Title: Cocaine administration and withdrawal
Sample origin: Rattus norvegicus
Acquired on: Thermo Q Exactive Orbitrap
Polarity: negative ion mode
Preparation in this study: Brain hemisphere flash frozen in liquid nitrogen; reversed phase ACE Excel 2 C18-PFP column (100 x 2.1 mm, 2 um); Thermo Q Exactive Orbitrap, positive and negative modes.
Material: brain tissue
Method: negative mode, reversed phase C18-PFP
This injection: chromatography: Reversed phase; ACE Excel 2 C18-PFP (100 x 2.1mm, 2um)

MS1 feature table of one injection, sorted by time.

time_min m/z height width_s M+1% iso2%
0.71 774.9 3.2e4 7 - -
0.71 618.0 1.8e4 3 - -
0.71 490.9 1.6e4 2 - -
0.71 992.1 1.4e4 2 - -
0.71 523.3 1.3e4 2 - -
0.71 915.8 1.3e4 2 - -
0.71 644.0 1.2e4 2 - -
0.71 711.3 9.6e3 3 - -
0.71 877.8 9.4e3 2 - -
0.71 972.9 8.9e3 2 - -
0.71 792.0 7.1e3 4 - -
0.71 177.1 7.1e3 2 - -
0.71 243.1 5.8e3 3 - -
0.71 858.1 5.8e3 2 - -
0.72 387.0 3.7e4 3 - -
0.72 818.1 2.3e4 3 - -
0.72 979.5 1.6e4 3 - -
0.72 986.1 1.0e4 2 - -
0.72 579.2 6.3e3 2 - -
0.73 443.8 2.5e4 3 - -
0.73 883.2 2.2e4 3 43 -
0.73 206.1 1.1e4 3 - -
0.73 609.2 6.5e3 3 - -
0.73 752.4 6.2e3 3 - -
0.73 400.1 5.9e3 2 - -
0.73 631.1 5.7e3 3 - -
0.73 388.9 1.1e4 2 - -
0.73 219.3 8.0e3 4 - -
0.73 356.1 7.0e3 3 - -
0.73 703.8 6.9e3 2 - -
0.73 100.2 6.6e3 3 - -
0.73 706.9 5.9e3 2 - -
0.74 208.0 3.8e4 4 - -
0.74 845.1 3.2e4 2 36 -
0.74 606.0 2.6e4 6 - -
0.74 561.9 1.0e4 2 - -
0.74 567.0 5.8e3 1 - -
0.75 362.1 2.6e4 2 - -
0.75 140.0 6.9e3 2 - -
0.75 707.3 6.2e3 3 - -
0.75 158.1 3.2e4 3 - -
0.75 706.1 6.8e3 7 - -
0.76 367.1 2.0e4 5 23 -
0.76 233.2 1.3e4 3 24 -
0.76 242.2 6.3e3 4 - -
0.76 230.1 5.8e3 5 - -
0.77 144.1 1.8e4 3 - -
0.77 160.1 1.1e4 4 - -
0.77 278.2 7.6e3 4 - -
0.77 420.1 6.1e3 3 - -
0.78 527.1 9.0e3 3 - -
0.78 648.1 8.6e3 4 64 -
0.78 299.1 3.3e4 3 18 -
0.78 316.2 2.8e4 3 17 -
0.78 771.1 1.9e4 2 34 -
0.78 351.2 1.2e4 3 - -
0.78 414.0 1.1e4 2 34 -
0.78 464.1 9.4e3 3 - -
0.78 274.2 9.3e3 4 - -
0.78 196.1 8.1e3 2 - -
0.78 529.2 7.8e3 2 - -
0.78 441.1 5.8e3 3 - -
0.79 239.2 1.4e4 4 26 -
0.79 443.0 1.0e4 5 27 -
0.79 869.0 8.4e3 4 - -
0.79 545.2 8.2e3 3 - -
0.79 372.1 8.0e3 5 - -
0.79 313.1 6.9e3 3 - -
0.79 435.2 5.9e3 2 - -
0.79 859.9 5.7e3 2 - -
0.79 493.0 5.7e3 3 40 -
0.80 658.1 3.4e4 3 32 10
0.80 484.9 1.7e4 2 38 -
0.80 714.0 6.1e3 4 - -
0.81 256.2 3.1e4 2 16 -
0.81 383.2 2.9e4 2 23 -
0.81 425.0 2.9e4 2 - -
0.81 601.2 2.3e4 3 25 10
0.81 844.9 1.8e4 2 - -
0.81 335.1 1.8e4 3 - -
0.81 757.0 1.5e4 3 60 -
0.81 756.2 8.2e3 3 - -
0.81 564.1 7.2e3 3 - -
0.81 501.3 6.2e3 4 - -
0.81 892.9 2.5e4 2 - -
0.81 181.1 1.2e4 2 - -
0.81 85.0 7.1e3 2 - -
0.81 564.8 6.5e3 3 - -
0.81 86.0 6.3e3 2 - -
0.81 691.2 5.8e3 3 53 -
0.82 194.1 1.4e4 4 - -
0.82 321.1 9.1e3 2 21 -
0.82 201.1 8.3e3 3 - -
0.82 700.1 6.9e3 2 44 23
0.83 292.2 1.5e4 2 28 29
0.83 325.2 1.0e4 2 - -
0.83 238.1 7.8e3 3 - -
0.83 334.3 7.6e3 2 - -
0.83 288.2 6.2e3 2 - -
0.83 236.0 3.1e4 2 - -
0.83 206.1 1.4e4 3 25 -
0.83 266.0 6.3e3 2 - -
0.84 970.2 1.6e4 2 46 17
0.84 820.1 1.3e4 2 - -
0.84 215.1 7.3e3 2 - -
0.84 327.2 6.8e3 2 - -
0.84 125.0 6.6e3 2 - -
0.85 763.2 2.3e4 7 31 19
0.85 605.0 1.8e4 2 - -
0.85 359.1 1.8e4 2 24 -
0.85 781.9 1.5e4 2 19 -
0.85 839.1 1.4e4 4 42 16
0.85 276.1 1.0e4 2 - -
0.85 768.1 7.8e3 2 35 -
0.86 710.9 1.6e4 2 - -
0.86 545.3 7.1e3 2 - -
0.86 687.1 5.7e3 2 - -
0.87 235.0 2.4e4 2 - -
0.87 455.9 1.7e4 2 18 -
0.87 387.0 1.6e4 2 22 -
0.87 262.1 1.1e4 2 - -
0.87 838.2 9.9e3 4 - -
0.87 245.2 8.7e3 2 - -
0.88 172.0 2.8e4 2 - -
0.88 389.0 6.8e3 2 - -
0.89 233.1 9.4e3 2 - -
0.89 318.1 8.4e3 2 - -
0.89 519.3 5.9e3 2 50 -
0.89 237.1 5.8e3 2 - -
0.89 513.2 5.7e3 3 35 -
0.90 461.1 8.6e3 3 24 -
0.90 831.1 6.4e3 2 56 -
0.90 296.2 5.9e3 2 - -
0.90 710.9 1.4e4 3 37 16
0.91 734.3 2.0e4 3 42 13
0.92 222.1 6.9e3 2 - -
0.92 346.2 6.7e3 2 21 -
0.92 647.0 5.8e3 3 - -
0.93 862.1 1.3e4 2 42 -
0.93 265.2 1.1e4 2 23 -
0.93 587.0 8.2e3 4 - -
0.93 309.1 6.6e3 2 33 -
0.94 867.1 1.9e4 2 24 -
0.94 357.1 1.4e4 2 - -
0.94 190.0 1.2e4 2 - -
0.94 949.2 5.8e3 2 49 -
0.94 288.2 5.7e3 2 - -
0.95 589.0 3.2e4 2 30 7
0.95 480.1 1.2e4 2 29 -
0.95 542.3 1.1e4 3 28 -
0.95 205.0 8.7e3 3 - -
0.95 971.1 8.4e3 2 49 24
0.95 502.0 7.0e3 2 - -
0.95 160.1 6.8e3 2 - -
0.95 200.3 6.7e3 3 - -
0.96 366.2 2.7e4 2 32 -
0.96 611.0 2.4e4 2 23 7
0.96 187.1 1.3e4 3 14 -
0.96 544.1 7.4e3 2 - -
0.97 372.1 1.7e4 2 15 -
0.97 245.2 1.2e4 2 19 -
0.98 193.1 1.4e4 3 - -
0.98 872.8 1.2e4 2 38 -
0.98 226.1 8.2e3 2 - -
0.98 487.0 6.2e3 2 - -
0.98 243.1 3.5e4 2 16 -
0.98 413.2 1.9e4 5 - -
0.98 767.0 9.9e3 5 38 -
0.99 192.0 2.9e4 2 - -
1.01 249.1 6.1e3 3 - -
1.01 925.2 1.9e4 10 - -
1.01 791.4 1.6e4 2 30 14
1.02 377.2 3.4e4 3 10 -
1.02 196.1 1.4e4 2 - -
1.02 259.2 1.1e4 2 17 -
1.02 230.1 8.4e3 3 - -
1.02 262.1 6.0e3 2 28 -
1.02 215.1 5.6e3 5 - -
1.03 303.0 2.2e4 2 18 -
1.03 631.1 1.3e4 2 27 28
1.04 253.0 3.3e4 3 - -
1.04 121.0 3.1e4 4 - -
1.04 245.1 2.5e4 2 16 8
1.04 271.0 1.9e4 3 - -
1.04 154.1 1.2e4 3 - -
1.04 394.1 1.1e4 2 36 -
1.04 628.1 9.5e3 2 - -
1.04 447.1 8.8e3 2 17 -
1.04 300.1 8.0e3 2 - -
1.04 729.2 7.1e3 3 23 26
1.04 337.1 6.9e3 3 - -
1.04 630.3 6.8e3 2 - -
1.05 975.9 2.8e4 2 57 -
1.05 402.1 2.0e4 2 20 -
1.05 978.3 1.7e4 3 - -
1.05 533.1 8.9e3 2 27 19
1.05 145.0 1.1e4 2 - -
1.05 217.0 9.2e3 3 13 -
1.05 359.1 8.0e3 4 - -
1.06 242.0 1.9e4 2 - -
